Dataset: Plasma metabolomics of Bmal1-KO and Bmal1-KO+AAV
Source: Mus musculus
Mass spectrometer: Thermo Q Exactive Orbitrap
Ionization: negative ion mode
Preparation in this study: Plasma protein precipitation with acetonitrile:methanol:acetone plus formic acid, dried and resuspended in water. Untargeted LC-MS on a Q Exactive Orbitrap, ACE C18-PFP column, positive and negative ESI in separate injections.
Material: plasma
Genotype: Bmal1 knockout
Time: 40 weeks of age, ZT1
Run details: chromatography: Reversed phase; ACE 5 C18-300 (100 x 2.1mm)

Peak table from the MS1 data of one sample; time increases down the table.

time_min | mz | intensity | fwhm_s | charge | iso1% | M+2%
0.71 | 544.744 | 2.4e5 | 1 | - | - | -
0.71 | 626.710 | 2.2e5 | 1 | - | - | -
0.71 | 682.672 | 2.1e5 | 1 | - | - | -
0.71 | 602.703 | 2.0e5 | 1 | - | - | -
0.71 | 622.714 | 1.9e5 | 1 | - | - | -
0.71 | 716.625 | 1.6e5 | 1 | - | - | -
0.71 | 486.784 | 1.5e5 | 1 | - | - | -
0.71 | 618.680 | 1.3e5 | 1 | - | - | -
0.71 | 186.918 | 1.0e5 | 1 | - | - | -
0.71 | 166.924 | 9.9e4 | 1 | - | - | -
0.72 | 590.677 | 8.7e5 | 1 | - | - | -
0.72 | 530.721 | 8.4e5 | 1 | - | - | -
0.72 | 588.679 | 8.3e5 | 1 | - | - | -
0.72 | 532.718 | 7.3e5 | 1 | - | - | -
0.72 | 416.801 | 6.6e5 | 1 | - | - | -
0.72 | 216.937 | 6.0e5 | 2 | - | - | -
0.72 | 488.737 | 5.4e5 | 3 | - | - | -
0.72 | 370.822 | 5.0e5 | 1 | - | - | -
0.72 | 430.778 | 4.6e5 | 1 | - | - | -
0.72 | 528.724 | 4.5e5 | 1 | - | - | -
0.72 | 592.674 | 4.1e5 | 1 | - | - | -
0.72 | 648.636 | 4.0e5 | 1 | - | - | -
0.72 | 490.734 | 3.9e5 | 2 | - | - | -
0.72 | 486.740 | 3.6e5 | 2 | - | - | -
0.72 | 428.781 | 3.5e5 | 2 | - | - | -
0.72 | 646.638 | 3.2e5 | 1 | - | - | -
0.72 | 658.664 | 3.2e5 | 1 | - | - | -
0.72 | 534.715 | 3.2e5 | 1 | - | - | -
0.72 | 608.649 | 3.2e5 | 2 | - | - | -
0.72 | 586.683 | 3.1e5 | 1 | - | - | -
0.72 | 350.810 | 3.0e5 | 1 | - | - | -
0.72 | 292.852 | 2.8e5 | 2 | - | - | -
0.72 | 664.610 | 2.2e5 | 3 | - | - | -
0.72 | 672.642 | 2.2e5 | 1 | - | - | -
0.72 | 674.639 | 2.2e5 | 1 | - | - | -
0.72 | 650.632 | 2.0e5 | 1 | - | - | -
0.72 | 612.685 | 1.9e5 | 1 | - | - | -
0.72 | 550.690 | 1.8e5 | 3 | - | - | -
0.72 | 632.655 | 1.5e5 | 1 | - | - | -
0.72 | 402.778 | 8.0e5 | 3 | - | - | -
0.72 | 606.651 | 5.1e5 | 3 | - | - | -
0.72 | 604.653 | 4.7e5 | 3 | - | - | -
0.72 | 518.695 | 3.8e5 | 3 | - | - | -
0.72 | 638.605 | 3.3e5 | 3 | - | - | -
0.72 | 584.642 | 2.1e5 | 2 | - | - | -
0.72 | 602.657 | 1.9e5 | 1 | - | - | -
0.72 | 706.595 | 1.8e5 | 1 | - | - | -
0.72 | 838.484 | 1.6e5 | 2 | - | - | -
0.72 | 666.605 | 1.6e5 | 2 | - | - | -
0.72 | 840.479 | 1.6e5 | 1 | - | - | -
0.72 | 156.895 | 1.2e5 | 1 | - | - | -
0.72 | 460.737 | 8.6e5 | 3 | - | - | -
0.72 | 406.772 | 8.1e5 | 3 | - | - | -
0.72 | 138.921 | 5.7e5 | 2 | - | - | -
0.72 | 582.644 | 5.7e5 | 3 | - | - | -
0.72 | 164.909 | 5.5e5 | 3 | - | - | -
0.72 | 598.619 | 5.1e5 | 3 | - | - | -
0.72 | 546.695 | 4.8e5 | 1 | - | - | -
0.72 | 524.686 | 4.6e5 | 3 | - | - | -
0.72 | 140.918 | 4.2e5 | 2 | - | - | -
0.72 | 84.990 | 4.0e5 | 2 | - | - | -
0.72 | 576.652 | 4.0e5 | 2 | - | - | -
0.72 | 804.453 | 3.8e5 | 2 | - | - | -
0.72 | 224.865 | 3.3e5 | 3 | - | - | -
0.72 | 636.609 | 3.1e5 | 2 | - | - | -
0.72 | 178.978 | 2.8e5 | 2 | - | - | -
0.72 | 408.769 | 2.7e5 | 3 | - | - | -
0.72 | 640.602 | 2.2e5 | 3 | - | - | -
0.72 | 814.477 | 2.1e5 | 2 | - | - | -
0.72 | 526.682 | 1.6e5 | 1 | - | - | -
0.72 | 105.957 | 1.6e5 | 3 | - | - | -
0.72 | 698.562 | 1.4e5 | 1 | - | - | -
0.72 | 694.570 | 1.3e5 | 1 | - | - | -
0.72 | 704.599 | 9.5e4 | 1 | - | - | -
0.72 | 578.650 | 8.6e5 | 3 | - | - | -
0.72 | 392.749 | 7.8e5 | 3 | - | - | -
0.72 | 340.782 | 7.7e5 | 3 | - | - | -
0.72 | 594.625 | 7.5e5 | 3 | - | - | -
0.72 | 514.657 | 6.3e5 | 2 | - | - | -
0.72 | 466.728 | 5.6e5 | 3 | - | - | -
0.72 | 628.576 | 4.6e5 | 2 | - | - | -
0.72 | 508.666 | 4.0e5 | 2 | - | - | -
0.72 | 130.983 | 3.7e5 | 1 | - | - | -
0.72 | 802.461 | 3.4e5 | 2 | - | - | -
0.72 | 626.578 | 2.8e5 | 2 | - | - | -
0.72 | 688.532 | 2.7e5 | 2 | - | - | -
0.72 | 828.457 | 2.7e5 | 2 | - | - | -
0.72 | 516.654 | 2.6e5 | 2 | - | - | -
0.72 | 576.609 | 2.0e5 | 2 | - | - | -
0.72 | 790.428 | 2.0e5 | 2 | - | - | -
0.72 | 424.744 | 1.9e5 | 2 | - | - | -
0.72 | 848.423 | 1.9e5 | 2 | - | - | -
0.72 | 508.624 | 1.8e5 | 1 | - | - | -
0.72 | 826.451 | 1.6e5 | 2 | - | - | -
0.72 | 128.892 | 1.5e5 | 1 | - | - | -
0.73 | 450.708 | 8.3e5 | 2 | - | - | -
0.73 | 820.426 | 5.7e5 | 2 | - | - | -
0.73 | 794.420 | 4.9e5 | 2 | - | - | -
0.73 | 796.417 | 4.7e5 | 2 | - | - | -
0.73 | 574.613 | 4.4e5 | 2 | - | - | -
0.73 | 830.453 | 3.5e5 | 3 | - | - | -
0.73 | 704.507 | 3.2e5 | 2 | - | - | -
0.73 | 474.670 | 3.2e5 | 2 | - | - | -
0.73 | 582.599 | 3.2e5 | 2 | - | - | -
0.73 | 532.629 | 2.7e5 | 2 | - | - | -
0.73 | 712.541 | 2.5e5 | 2 | - | - | -
0.73 | 686.536 | 2.5e5 | 2 | - | - | -
0.73 | 680.499 | 2.4e5 | 1 | - | - | -
0.73 | 592.584 | 2.0e5 | 1 | - | - | -
0.73 | 714.534 | 1.8e5 | 2 | - | - | -
0.73 | 832.450 | 1.8e5 | 2 | - | - | -
0.73 | 216.833 | 1.7e5 | 1 | - | - | -
0.73 | 812.481 | 1.5e5 | 2 | - | - | -
0.73 | 700.512 | 1.3e5 | 1 | - | - | -
0.73 | 632.572 | 1.1e5 | 1 | - | - | -
0.73 | 472.673 | 8.1e5 | 2 | - | - | -
0.73 | 398.740 | 5.1e5 | 3 | - | - | -
0.73 | 458.696 | 3.4e5 | 2 | - | - | -
0.73 | 630.575 | 3.2e5 | 2 | - | - | -
0.73 | 654.581 | 3.2e5 | 3 | - | - | -
0.73 | 802.454 | 2.7e5 | 2 | - | - | -
0.73 | 600.616 | 2.2e5 | 2 | - | - | -
0.73 | 806.449 | 1.9e5 | 2 | - | - | -
0.73 | 482.656 | 1.9e5 | 2 | - | - | -
0.73 | 824.431 | 1.7e5 | 2 | - | - | -
0.73 | 718.485 | 1.6e5 | 2 | - | - | -
0.73 | 130.889 | 1.5e5 | 1 | - | - | -
0.73 | 653.537 | 1.3e5 | 2 | - | - | -
0.73 | 594.582 | 1.1e5 | 2 | - | - | -
0.73 | 580.558 | 8.0e5 | 3 | - | - | -
0.73 | 592.538 | 7.4e5 | 3 | - | - | -
0.73 | 526.637 | 7.2e5 | 3 | - | - | -
0.73 | 564.584 | 6.8e5 | 4 | - | - | -
0.73 | 530.632 | 5.8e5 | 3 | - | - | -
0.73 | 590.587 | 4.8e5 | 2 | - | - | -
0.73 | 604.566 | 4.8e5 | 2 | - | - | -
0.73 | 644.552 | 4.2e5 | 2 | 1 | 41 | 104
0.73 | 818.431 | 4.2e5 | 2 | - | - | -
0.73 | 836.399 | 3.9e5 | 2 | - | - | -
0.73 | 582.557 | 3.8e5 | 2 | - | - | -
0.73 | 566.625 | 3.7e5 | 2 | - | - | -
0.73 | 838.396 | 3.5e5 | 2 | - | - | -
0.73 | 572.570 | 3.5e5 | 3 | - | - | -
0.73 | 524.641 | 2.8e5 | 2 | - | - | -
0.73 | 304.743 | 2.7e5 | 2 | - | - | -
0.73 | 852.372 | 2.4e5 | 2 | - | - | -
0.73 | 854.371 | 2.3e5 | 2 | - | - | -
0.73 | 356.710 | 2.2e5 | 2 | - | - | -
0.73 | 642.556 | 2.1e5 | 2 | - | - | -
0.73 | 862.401 | 1.9e5 | 2 | - | - | -
0.73 | 720.482 | 1.7e5 | 2 | - | - | -
0.73 | 868.353 | 1.4e5 | 1 | - | - | -
0.73 | 146.983 | 1.3e5 | 2 | - | - | -
0.73 | 840.402 | 1.3e5 | 2 | - | - | -
0.73 | 850.373 | 1.3e5 | 2 | - | - | -
0.73 | 550.645 | 1.2e5 | 1 | - | - | -
0.74 | 350.765 | 8.8e5 | 2 | - | - | -
0.74 | 298.797 | 5.7e5 | 2 | - | - | -
0.74 | 298.751 | 5.3e5 | 4 | - | - | -
0.74 | 596.531 | 5.3e5 | 2 | - | - | -
0.74 | 358.707 | 4.7e5 | 3 | - | - | -
0.74 | 308.780 | 4.0e5 | 2 | - | - | -
0.74 | 360.704 | 3.8e5 | 3 | - | - | -
0.74 | 478.619 | 3.1e5 | 3 | - | - | -
0.74 | 660.526 | 3.1e5 | 2 | 1 | 52 | 97
0.74 | 542.611 | 2.8e5 | 2 | - | - | -
0.74 | 370.733 | 2.8e5 | 2 | - | - | -
0.74 | 546.606 | 2.7e5 | 2 | - | - | -
0.74 | 420.660 | 2.6e5 | 3 | - | - | -
0.74 | 606.561 | 2.4e5 | 2 | - | - | -
0.74 | 242.790 | 2.3e5 | 2 | - | - | -
0.74 | 240.793 | 1.8e5 | 2 | - | - | -
0.74 | 598.529 | 1.6e5 | 2 | - | - | -
0.74 | 598.573 | 1.5e5 | 2 | - | - | -
0.74 | 281.830 | 1.2e5 | 1 | - | - | -
0.74 | 372.730 | 1.1e5 | 1 | - | - | -
0.74 | 596.622 | 8.3e5 | 3 | - | - | -
0.74 | 594.536 | 7.4e5 | 3 | - | - | -
0.74 | 302.746 | 6.5e5 | 4 | - | - | -
0.74 | 466.682 | 6.3e5 | 2 | - | - | -
0.74 | 590.541 | 6.1e5 | 3 | - | - | -
0.74 | 486.650 | 5.2e5 | 2 | - | - | -
0.74 | 408.723 | 5.0e5 | 2 | - | - | -
0.74 | 494.682 | 4.1e5 | 2 | - | - | -
0.74 | 610.599 | 3.8e5 | 2 | - | - | -
0.74 | 488.648 | 3.5e5 | 2 | - | - | -
0.74 | 230.810 | 3.1e5 | 3 | - | - | -
0.74 | 834.400 | 3.0e5 | 2 | - | - | -
0.74 | 554.638 | 3.0e5 | 2 | - | - | -
0.74 | 702.510 | 2.6e5 | 2 | - | - | -
0.74 | 608.512 | 2.4e5 | 2 | - | - | -
0.74 | 672.552 | 2.2e5 | 2 | - | - | -
0.74 | 366.738 | 2.1e5 | 2 | - | - | -
0.74 | 424.697 | 2.0e5 | 2 | - | - | -
0.74 | 142.012 | 2.0e5 | 2 | - | - | -
0.74 | 610.510 | 2.0e5 | 2 | - | - | -
0.74 | 696.564 | 1.8e5 | 3 | - | - | -
0.74 | 480.615 | 1.7e5 | 2 | - | - | -
0.74 | 362.701 | 1.7e5 | 1 | - | - | -
0.74 | 414.669 | 1.6e5 | 2 | - | - | -
